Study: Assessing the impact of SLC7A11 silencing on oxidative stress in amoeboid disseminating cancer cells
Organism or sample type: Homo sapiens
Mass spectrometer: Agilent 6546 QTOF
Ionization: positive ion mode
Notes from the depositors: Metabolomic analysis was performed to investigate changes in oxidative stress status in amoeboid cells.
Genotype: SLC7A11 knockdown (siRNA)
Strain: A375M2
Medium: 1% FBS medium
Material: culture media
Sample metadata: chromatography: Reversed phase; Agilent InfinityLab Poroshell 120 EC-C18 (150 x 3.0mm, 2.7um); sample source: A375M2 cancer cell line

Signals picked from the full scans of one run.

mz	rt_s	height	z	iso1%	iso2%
614.023	527	1.1e4	1	27	-
122.070	527	1.0e4	-	-	-
771.096	527	9.5e3	-	-	-
416.087	527	6.7e3	-	-	-
598.052	527	6.6e3	-	-	-
374.913	527	6.4e3	-	-	-
755.117	527	5.5e3	-	-	-
384.137	528	3.0e4	1	35	19
198.951	528	2.9e4	-	-	-
541.209	528	1.5e4	-	-	-
557.187	528	1.4e4	1	35	-
576.077	528	1.1e4	1	27	-
562.088	528	6.3e3	-	-	-
170.067	529	3.2e4	-	-	-
678.173	529	1.3e4	1	35	-
594.966	529	1.2e4	-	-	-
409.124	529	1.0e4	-	-	-
604.200	529	8.6e3	1	41	-
604.206	529	8.1e3	1	43	-
321.578	529	7.4e3	-	-	-
588.225	529	7.2e3	1	39	-
156.010	529	6.7e3	-	-	-
114.033	529	5.9e3	-	-	-
105.069	530	3.1e4	1	13	-
140.048	530	2.6e4	-	-	-
651.218	530	2.1e4	1	45	-
623.093	530	1.9e4	1	32	-
431.164	530	1.8e4	1	28	-
243.051	530	1.8e4	1	15	-
635.241	530	1.2e4	1	48	24
1031.269	530	1.0e4	1	63	-
122.035	530	8.8e3	-	-	-
101.037	530	7.6e3	-	-	-
129.056	530	7.4e3	-	-	-
416.260	530	6.4e3	-	-	-
849.156	530	5.5e3	1	52	-
243.042	531	3.1e4	1	17	-
447.130	531	3.1e4	1	25	-
105.044	531	1.7e4	-	-	-
147.070	531	1.7e4	1	15	-
